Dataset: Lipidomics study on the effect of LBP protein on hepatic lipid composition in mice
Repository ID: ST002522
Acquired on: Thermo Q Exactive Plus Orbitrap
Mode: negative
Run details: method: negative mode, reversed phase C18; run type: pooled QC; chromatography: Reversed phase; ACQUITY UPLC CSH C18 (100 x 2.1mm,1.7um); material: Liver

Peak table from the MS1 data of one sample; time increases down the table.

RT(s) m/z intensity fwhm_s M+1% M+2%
600 239.0578 9.0e5 5 - -
600 862.5558 6.7e5 10 - -
600 914.5312 6.7e5 7 - -
600 908.5130 4.5e5 5 - -
600 509.4542 3.5e5 8 - -
600 924.4873 2.6e5 5 - -
600 1500.0909 1.5e5 5 - -
600 214.9984 1.1e5 8 - -
601 718.5345 7.2e5 7 31 -
601 751.5307 4.6e5 12 - -
601 1580.1007 3.5e5 5 - -
601 701.5087 2.9e5 7 - -
601 249.9761 2.7e5 62 - -
601 862.5144 1.6e5 5 - -
603 901.5764 5.6e5 7 42 -
603 866.5864 3.4e5 7 57 -
603 773.5294 1.2e5 7 - -
603 583.4692 9.7e4 8 - -
603 379.2660 9.1e4 10 - -
603 812.5778 8.7e4 7 - -
604 818.5653 8.3e5 6 47 -
604 293.1738 4.0e5 30 19 -
604 940.5461 3.1e5 6 - -
605 794.5429 7.0e5 7 50 37
605 934.5278 3.8e5 8 - -
605 950.5045 1.7e5 5 - -
607 1633.1369 3.5e5 5 - -
607 821.5638 2.3e5 7 - -
608 201.3995 9.6e5 8 - -
608 760.5265 6.4e5 8 - -
608 805.6884 3.9e5 8 - -
609 1591.1608 2.9e5 21 - -
610 928.5869 6.0e5 5 - -
610 854.4624 5.9e5 5 - -
612 301.5432 9.2e5 7 - -
612 794.5673 9.1e5 5 - -
612 213.9040 6.6e5 7 - -
613 1640.1763 9.4e5 7 86 -
615 1576.1208 5.0e5 5 111 65
615 801.6079 4.4e5 7 50 -
615 844.5591 3.7e5 11 63 -
616 827.6239 4.4e5 8 - -
616 984.5428 2.5e5 5 - -
616 1473.8769 2.1e5 5 - -
616 215.0907 1.2e5 5 - -
617 828.5707 5.8e5 8 - -
617 231.9298 3.9e5 8 - -
617 990.5613 3.8e5 5 - -
617 727.5233 3.5e5 7 - -
617 887.5542 2.3e5 16 53 -
617 852.5706 2.3e5 25 - -
617 224.8015 2.1e5 7 - -
617 812.5371 1.8e5 7 - -
617 840.6067 1.4e5 5 - -
617 560.4723 1.1e5 7 - -
619 762.5029 7.5e5 19 - -
619 834.5243 6.9e5 7 - -
619 889.5765 6.4e5 12 53 -
619 621.5175 4.8e5 5 - -
619 772.5448 3.0e5 5 - -
619 864.5678 2.0e5 5 - -
619 851.5595 1.9e5 5 - -
619 235.9242 1.9e5 16 - -
619 836.5345 1.1e5 5 - -
620 862.5935 7.7e5 5 - -
620 700.5253 6.5e5 7 - -
620 966.5635 4.5e5 7 59 -
620 762.5397 2.3e5 5 - -
621 960.5411 4.2e5 11 56 -
621 1590.1549 3.1e5 9 - -
621 882.5481 2.3e5 9 - -
621 341.2309 1.5e5 15 - -
621 221.0228 1.1e5 12 - -
623 820.5564 7.8e5 11 50 32
623 1642.1855 6.6e5 7 69 -
623 206.9708 5.0e5 14 - -
623 914.5471 2.2e5 9 - -
623 944.5659 1.6e5 9 - -
623 912.4965 1.4e5 9 - -
624 207.9036 8.6e5 8 - -
624 794.5685 7.3e5 8 - -
624 847.5744 1.9e5 9 - -
624 204.0283 1.2e5 35 - -
624 213.1113 1.2e5 12 - -
624 230.0269 1.1e5 16 - -
625 1684.1613 4.8e5 8 82 -
625 229.1426 1.3e5 16 - -
625 227.1270 1.3e5 11 - -
625 201.0750 9.2e4 15 - -
627 1502.1070 8.2e5 5 89 51
627 754.5345 7.3e5 7 46 -
627 774.5413 7.0e5 7 - -
627 976.5169 2.7e5 11 - -
627 213.0133 1.0e5 13 - -
628 608.5223 6.4e5 4 - -
628 563.5008 1.7e5 11 - -
630 736.5266 9.7e5 7 - -
630 316.7368 7.6e5 4 - -
630 780.5504 4.8e5 10 - -
631 836.5289 7.5e5 12 - -
631 777.6087 3.4e5 9 - -
632 1556.0576 5.7e5 8 107 65
633 303.2306 2.5e5 10 - -
633 383.5194 2.5e5 5 - -
633 243.1584 1.7e5 19 - -
635 1560.0902 9.4e5 7 80 -
635 864.6094 3.6e5 8 - -
635 850.4948 2.6e5 11 - -
635 485.3454 2.0e5 52 - -
636 868.6022 9.1e5 8 - -
636 1510.0767 6.2e5 8 120 -
636 896.4951 5.0e5 10 72 -
636 840.6084 4.0e5 6 - -
636 912.4679 3.9e5 11 - -
637 762.5625 6.6e5 5 53 -
637 838.5555 2.5e5 5 - -
637 906.6177 2.5e5 5 74 -
639 1578.1394 6.8e5 5 94 52
639 765.5224 1.5e5 22 - -
640 846.5731 5.4e5 8 69 -
640 1671.2156 2.7e5 5 - -
640 806.5796 1.7e5 5 - -
641 214.4013 5.8e5 7 - -
641 214.1571 4.9e5 5 - -
641 796.5809 4.5e5 7 45 -
641 788.5751 3.0e5 8 - -
641 307.0340 1.0e5 92 - -
641 219.0856 8.6e4 20 - -
641 241.1063 8.4e4 35 - -
643 838.5919 5.6e5 5 53 -
643 756.5491 3.1e5 5 - -
643 879.5970 3.0e5 9 - -
643 215.0184 1.8e5 39 - -
643 1623.1296 1.5e5 8 - -
643 327.2307 1.1e5 64 - -
644 770.5584 8.3e5 9 - -
644 1512.0856 4.1e5 7 - -
644 800.5541 3.5e5 7 66 -
644 301.5381 2.9e5 11 - -
644 225.1113 9.6e4 13 - -
644 239.1269 7.9e4 12 - -
646 872.4924 4.9e5 9 52 -
646 842.5286 4.6e5 8 50 -
646 1508.0582 4.0e5 7 107 -
646 1494.0797 3.8e5 5 - -
646 1518.0777 3.8e5 5 132 60
646 888.4648 3.6e5 7 50 -
646 742.1717 2.9e5 7 - -
646 929.4671 2.5e5 8 62 -
646 1277.8023 1.8e5 5 - -
646 581.5234 1.5e5 12 - -
646 712.5257 1.1e5 5 - -
646 343.2467 8.4e4 185 - -
647 601.5122 3.9e5 5 - -
647 1261.8091 2.7e5 7 57 -
647 840.5020 2.0e5 8 - -
647 826.4968 1.9e5 8 - -
647 269.1740 8.2e4 16 - -
648 878.5098 7.9e5 8 47 17
648 574.4940 6.0e5 8 55 32
648 818.5279 4.3e5 8 65 -
648 936.5894 3.2e5 7 - -
648 800.4952 2.2e5 9 - -
648 652.5089 2.0e5 5 - -
648 894.6169 1.8e5 5 - -
648 940.4791 1.7e5 5 - -
648 827.5105 1.7e5 11 - -
648 1233.7278 1.7e5 8 73 -
648 739.5074 1.5e5 22 - -
648 1486.8924 1.3e5 5 - -
648 947.5025 8.7e4 7 - -
649 724.5244 5.3e5 7 45 29
649 763.5077 2.5e5 56 - -
649 840.5699 1.4e5 8 - -
649 700.5525 9.6e4 13 - -
651 858.5748 4.5e5 4 69 -
651 1251.7873 4.5e5 7 78 -
651 1235.7941 3.8e5 7 64 -
651 992.5768 2.5e5 7 64 -
651 888.6192 2.2e5 5 38 -
651 740.5191 2.1e5 25 38 -
651 754.5330 1.6e5 7 - -
651 714.5043 1.6e5 30 43 -
651 815.6273 1.6e5 6 - -
651 926.5660 1.4e5 6 69 -
651 920.5506 1.2e5 5 - -
651 208.0631 1.1e5 13 - -
651 255.1583 7.3e4 63 - -
652 313.0764 8.2e5 6 - -
652 675.4720 4.1e5 6 - -
652 729.5087 3.2e5 7 - -
652 902.5098 3.0e5 10 52 -
652 738.5048 2.8e5 35 - -
652 1091.2359 2.5e5 7 69 -
652 242.9416 2.1e5 10 - -
652 1089.2375 2.0e5 4 100 -
652 240.0569 1.9e5 6 - -
652 922.5745 1.8e5 11 51 -
652 310.9288 1.7e5 7 - -
652 562.4891 1.7e5 22 - -
